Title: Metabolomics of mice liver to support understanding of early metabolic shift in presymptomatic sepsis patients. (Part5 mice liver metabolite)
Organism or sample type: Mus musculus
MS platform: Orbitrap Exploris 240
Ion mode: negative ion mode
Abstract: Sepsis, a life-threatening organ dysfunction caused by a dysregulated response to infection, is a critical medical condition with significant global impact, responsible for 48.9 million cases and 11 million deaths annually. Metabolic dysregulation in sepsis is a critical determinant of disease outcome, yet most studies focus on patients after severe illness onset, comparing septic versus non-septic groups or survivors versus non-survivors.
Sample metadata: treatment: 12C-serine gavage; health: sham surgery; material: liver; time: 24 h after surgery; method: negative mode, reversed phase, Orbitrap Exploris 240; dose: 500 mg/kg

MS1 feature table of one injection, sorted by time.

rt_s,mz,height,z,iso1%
785,306.859,3.0e4,-,-
786,515.823,1.4e5,-,-
786,412.192,9.2e4,-,-
786,500.785,6.7e4,-,-
786,235.827,5.8e4,-,-
786,146.884,4.2e4,-,-
786,251.915,4.1e4,-,-
786,165.894,3.3e4,-,-
786,241.914,9.0e4,-,-
786,198.932,5.2e4,-,-
786,171.947,4.4e4,-,-
786,225.799,4.2e4,-,-
786,244.884,3.9e4,-,-
786,260.902,3.1e4,-,-
787,209.919,3.4e4,-,-
788,223.901,1.4e5,-,-
788,219.951,1.3e5,-,-
788,594.837,4.0e4,-,-
788,517.779,3.8e4,-,-
788,147.942,3.2e4,-,-
788,398.887,3.0e4,-,-
788,211.911,3.0e4,-,-
788,176.949,3.8e4,-,-
788,172.894,3.4e4,-,-
789,550.799,4.4e4,-,-
789,507.876,3.8e4,-,-
789,214.880,3.5e4,-,-
789,248.922,3.0e4,-,-
789,535.807,3.0e4,-,-
789,212.921,7.7e4,-,-
789,573.789,6.0e4,-,-
789,365.884,4.7e4,-,-
789,147.935,4.7e4,-,-
789,159.887,4.6e4,-,-
789,228.897,4.1e4,-,-
789,679.705,4.1e4,-,-
789,136.906,3.9e4,-,-
789,181.907,3.9e4,-,-
789,141.936,3.6e4,-,-
789,230.905,3.5e4,-,-
789,221.954,3.5e4,-,-
789,199.887,3.3e4,-,-
790,182.902,4.7e4,-,-
790,394.818,3.2e4,-,-
791,327.832,4.2e4,-,-
791,156.895,4.0e4,-,-
791,519.778,3.6e4,-,-
791,466.795,3.0e4,-,-
791,306.908,4.0e4,-,-
791,417.849,3.6e4,-,-
791,192.890,3.5e4,-,-
791,414.851,3.4e4,-,-
792,223.901,1.3e5,-,-
792,496.790,5.8e4,-,-
792,493.819,4.4e4,-,-
792,498.851,3.5e4,-,-
793,790.695,4.2e4,-,-
793,624.708,4.0e4,-,-
793,372.901,3.5e4,-,-
793,544.819,3.5e4,-,-
793,297.925,3.4e4,-,-
793,498.785,1.7e5,-,-
793,83.931,1.7e5,-,-
793,561.865,1.5e5,-,-
793,142.929,1.4e5,-,-
793,132.923,1.4e5,-,-
793,114.949,1.3e5,-,-
793,121.905,1.2e5,-,-
793,678.795,1.2e5,-,-
793,127.942,1.2e5,-,-
793,174.926,1.1e5,-,-
793,202.929,1.1e5,-,-
793,406.862,1.1e5,-,-
793,231.871,9.3e4,-,-
793,165.894,8.1e4,-,-
793,321.872,7.0e4,-,-
793,418.846,6.8e4,-,-
793,526.811,6.5e4,-,-
793,482.811,6.0e4,-,-
793,342.825,5.0e4,-,-
793,657.717,4.7e4,-,-
793,556.720,4.7e4,-,-
793,251.915,4.3e4,-,-
793,191.936,3.7e4,-,-
793,174.952,3.6e4,-,-
793,131.935,3.6e4,-,-
793,186.934,3.6e4,-,-
794,102.933,8.6e4,-,-
794,367.877,4.0e4,-,-
794,538.826,3.7e4,-,-
794,744.783,3.2e4,-,-
795,318.798,4.3e4,-,-
795,233.890,3.9e4,-,-
795,138.899,3.5e4,-,-
795,171.947,2.9e4,-,-
795,672.780,4.1e4,-,-
795,224.909,4.0e4,-,-
795,130.984,3.3e4,-,-
795,369.877,3.2e4,-,-
796,304.915,4.9e4,-,-
796,517.779,3.1e4,-,-
797,219.951,1.2e5,-,-
797,342.854,4.4e4,-,-
797,216.870,4.2e4,-,-
797,612.746,3.8e4,-,-
797,308.864,5.6e4,-,-
797,355.849,3.6e4,-,-
797,217.859,3.0e4,-,-
797,218.952,3.0e4,-,-
798,468.816,3.3e4,-,-
798,178.904,3.0e4,-,-
799,257.920,4.0e4,-,-
799,204.974,3.5e4,-,-
799,168.836,3.8e4,-,-
799,209.919,3.3e4,-,-
800,102.934,8.4e4,-,-
800,256.868,3.5e4,-,-
800,541.824,3.0e4,-,-
800,141.936,3.0e4,-,-
801,793.691,4.0e4,-,-
801,343.893,3.6e4,-,-
801,101.981,3.0e4,-,-
801,327.831,4.4e4,-,-
801,426.829,4.1e4,-,-
801,325.907,3.7e4,-,-
801,394.817,3.6e4,-,-
801,306.908,3.1e4,-,-
802,176.949,5.1e4,-,-
802,619.767,4.4e4,-,-
802,319.890,3.8e4,-,-
802,181.907,3.7e4,-,-
802,340.203,3.2e4,-,-
802,159.878,3.1e4,-,-
802,114.949,3.1e4,-,-
802,403.849,3.0e4,-,-
803,227.901,4.8e4,-,-
803,289.895,4.4e4,-,-
803,244.884,3.9e4,-,-
803,418.846,3.5e4,-,-
803,481.793,3.5e4,-,-
803,597.790,3.5e4,-,-
803,236.920,2.9e4,-,-
803,188.888,4.3e4,-,-
803,290.890,4.0e4,-,-
803,154.974,3.8e4,-,-
803,522.776,3.6e4,-,-
803,330.899,3.5e4,-,-
803,172.894,3.3e4,-,-
803,117.000,3.0e4,-,-
804,611.718,3.7e4,-,-
804,178.961,3.2e4,-,-
804,147.935,3.0e4,-,-
805,455.787,3.1e4,-,-
805,104.929,4.3e4,-,-
805,466.834,3.6e4,-,-
805,474.781,3.3e4,-,-
805,142.929,3.1e4,-,-
806,223.901,1.3e5,-,-
806,219.951,1.3e5,-,-
806,159.887,3.8e4,-,-
806,297.925,3.6e4,-,-
806,228.897,3.5e4,-,-
806,209.919,3.1e4,-,-
806,324.908,3.0e4,-,-
807,327.906,3.8e4,-,-
807,155.897,3.7e4,-,-
807,130.984,3.4e4,-,-
807,238.858,3.3e4,-,-
807,256.921,4.3e4,-,-
807,372.901,3.8e4,-,-
807,189.940,3.4e4,-,-
807,617.768,3.3e4,-,-
807,248.922,3.1e4,-,-
808,101.981,3.5e4,-,-
808,262.858,3.4e4,-,-
808,203.074,3.4e4,-,-
808,507.876,3.1e4,-,-
809,102.934,8.7e4,-,-
809,125.870,3.1e4,-,-
810,218.952,3.3e4,-,-
810,123.911,3.2e4,-,-
810,744.785,3.1e4,-,-
810,483.792,3.0e4,-,-
810,237.959,3.1e4,-,-
811,452.923,4.0e4,-,-
811,178.961,3.6e4,-,-
811,147.942,3.4e4,-,-
811,251.915,3.4e4,-,-
811,398.887,3.3e4,-,-
811,539.826,3.1e4,-,-
811,348.839,3.0e4,-,-
812,320.834,3.7e4,-,-
812,488.778,3.6e4,-,-
812,187.098,3.4e4,-,-
812,231.871,3.2e4,-,-
812,119.033,3.0e4,-,-
812,630.764,3.0e4,-,-
812,219.951,1.1e5,-,-
812,464.803,3.5e4,-,-
812,141.936,3.2e4,-,-
813,327.831,4.3e4,-,-
813,594.838,3.7e4,-,-
813,402.851,3.6e4,-,-
813,667.704,3.5e4,-,-
813,231.924,3.2e4,-,-
814,294.880,4.2e4,-,-
814,582.881,3.7e4,-,-
814,477.778,3.6e4,-,-
814,394.817,3.0e4,-,-
814,462.878,7.7e4,-,-
814,157.863,4.0e4,-,-
814,155.897,3.5e4,-,-
814,257.906,3.0e4,-,-
816,131.944,3.8e4,-,-
816,468.816,3.7e4,-,-
816,538.801,3.5e4,-,-
816,165.894,5.0e4,-,-
816,309.857,4.8e4,-,-
816,285.853,4.1e4,-,-
816,256.868,3.7e4,-,-
816,790.697,3.4e4,-,-
817,290.937,3.6e4,-,-
817,114.949,3.1e4,-,-
818,102.934,9.1e4,-,-
818,451.808,5.1e4,-,-
818,203.074,4.4e4,-,-
818,417.850,3.7e4,-,-
818,669.750,3.7e4,-,-
818,147.935,3.4e4,-,-
818,166.994,3.3e4,-,-
818,557.871,4.8e4,-,-
818,244.884,4.0e4,-,-
818,276.896,3.7e4,-,-
818,238.858,3.3e4,-,-
818,217.872,3.2e4,-,-
820,483.792,3.1e4,-,-
820,672.780,4.0e4,-,-
820,218.952,3.0e4,-,-
822,101.981,3.6e4,-,-
822,624.755,3.5e4,-,-
822,651.732,3.3e4,-,-
822,324.846,3.1e4,-,-
822,102.934,9.4e4,-,-
822,199.887,3.4e4,-,-
822,398.886,3.3e4,-,-
822,178.904,3.1e4,-,-
823,172.894,3.9e4,-,-
823,319.890,3.8e4,-,-
823,355.850,3.6e4,-,-
823,347.841,3.2e4,-,-
824,251.938,5.1e4,-,-
824,224.909,4.5e4,-,-
824,214.880,4.0e4,-,-
824,136.872,3.4e4,-,-
824,437.814,3.1e4,-,-
825,114.949,3.2e4,-,-
825,248.922,3.2e4,-,-
825,624.708,3.1e4,-,-
826,793.690,4.9e4,-,-
826,274.960,4.5e4,-,-
826,177.952,3.3e4,-,-
826,350.858,3.0e4,-,-
826,211.911,3.0e4,-,-
826,369.877,3.0e4,-,-
826,241.914,8.3e4,-,-
826,142.929,4.6e4,-,-
826,171.947,4.5e4,-,-
826,561.865,3.7e4,-,-
826,199.851,3.1e4,-,-
827,219.951,1.3e5,-,-
827,256.867,3.8e4,-,-
827,507.876,3.2e4,-,-
828,159.887,3.8e4,-,-
828,181.907,3.5e4,-,-
828,186.934,3.0e4,-,-
828,339.807,4.6e4,-,-
828,172.830,4.2e4,-,-
828,206.855,4.0e4,-,-
828,100.953,3.8e4,-,-
828,157.863,3.3e4,-,-
829,579.813,3.7e4,-,-
829,654.720,3.5e4,-,-
829,582.881,3.1e4,-,-
829,414.851,3.1e4,-,-
829,498.850,3.0e4,-,-
830,266.896,4.6e4,-,-
830,754.740,3.9e4,-,-
830,324.846,3.7e4,-,-
830,342.825,3.6e4,-,-
830,522.776,3.5e4,-,-
830,294.880,3.4e4,-,-
830,500.784,3.1e4,-,-
830,418.846,3.1e4,-,-
830,481.792,3.4e4,-,-
830,117.000,3.0e4,-,-
832,231.871,4.3e4,-,-
832,464.164,3.6e4,-,-
832,136.872,3.6e4,-,-
832,550.800,3.5e4,-,-
832,147.939,3.4e4,-,-
832,659.750,3.3e4,-,-
832,187.098,3.2e4,-,-
832,178.904,3.1e4,-,-
832,454.135,3.0e4,-,-
832,208.977,3.0e4,-,-
832,155.897,3.4e4,-,-
832,512.831,3.3e4,-,-
833,204.018,5.2e4,-,-
833,126.874,4.3e4,-,-
833,203.074,4.3e4,-,-
833,518.831,4.0e4,-,-
833,260.902,3.5e4,-,-
833,154.974,3.5e4,-,-
833,557.814,3.3e4,-,-
833,778.712,3.2e4,-,-
833,678.796,3.0e4,-,-
835,204.974,3.0e4,-,-
835,223.902,1.6e5,-,-
835,672.780,3.9e4,-,-
835,141.936,3.3e4,-,-
835,246.908,3.1e4,-,-
836,200.859,1.1e5,-,-
836,89.941,4.3e4,-,-
836,357.922,4.2e4,-,-
836,426.829,3.9e4,-,-
836,174.952,3.1e4,-,-
837,102.934,7.9e4,-,-
837,384.874,4.5e4,-,-
837,297.925,3.6e4,-,-
837,173.876,3.2e4,-,-
837,220.945,3.2e4,-,-
837,162.934,5.1e4,-,-
837,517.779,3.7e4,-,-
837,522.775,3.0e4,-,-
838,619.767,4.1e4,-,-
838,624.707,3.2e4,-,-
839,278.890,5.1e4,-,-
839,289.895,4.3e4,-,-
839,669.750,3.5e4,-,-
839,591.762,3.1e4,-,-
839,474.781,3.8e4,-,-
839,284.878,3.4e4,-,-
839,525.772,3.0e4,-,-
840,452.923,3.5e4,-,-
840,483.792,3.5e4,-,-
840,748.723,3.2e4,-,-
840,509.797,3.0e4,-,-
841,212.921,5.1e4,-,-
841,157.863,4.3e4,-,-
841,744.784,3.8e4,-,-
841,230.905,3.6e4,-,-
841,147.942,3.5e4,-,-
841,464.803,3.5e4,-,-
841,168.836,3.3e4,-,-
841,507.876,3.1e4,-,-
841,488.778,3.0e4,-,-
841,793.692,4.0e4,-,-
841,348.839,3.7e4,-,-
841,285.853,3.7e4,-,-
841,624.755,3.7e4,-,-
841,131.944,3.2e4,-,-
841,403.850,3.0e4,-,-
842,407.879,4.2e4,-,-
843,265.148,3.8e4,-,-
843,238.858,3.2e4,-,-
843,135.898,3.1e4,-,-
843,75.009,3.0e4,-,-
843,512.830,3.0e4,-,-
843,556.720,4.0e4,-,-
843,306.924,3.8e4,-,-
843,493.819,3.0e4,-,-
843,324.908,2.9e4,-,-
844,519.778,4.2e4,-,-
845,159.887,4.4e4,-,-
845,617.768,3.7e4,-,-
845,611.717,3.6e4,-,-
846,320.833,3.2e4,-,-
847,550.799,4.1e4,-,-
847,450.843,3.2e4,-,-
847,544.819,3.1e4,-,-
847,175.962,7.5e4,-,-
847,522.777,4.2e4,-,-
847,261.881,4.1e4,-,-
847,141.936,3.2e4,-,-
848,579.811,3.8e4,-,-
848,468.816,3.7e4,-,-
848,518.831,3.7e4,-,-
848,339.807,3.5e4,-,-
848,324.846,3.4e4,-,-
848,221.954,3.1e4,-,-
849,174.926,9.5e4,-,-
849,178.961,3.7e4,-,-
849,384.874,3.5e4,-,-
849,344.864,3.3e4,-,-
849,130.940,3.3e4,-,-
849,130.984,3.7e4,-,-
849,134.875,3.0e4,-,-
850,86.947,8.1e4,-,-
850,463.890,3.4e4,-,-
851,121.905,1.4e5,-,-
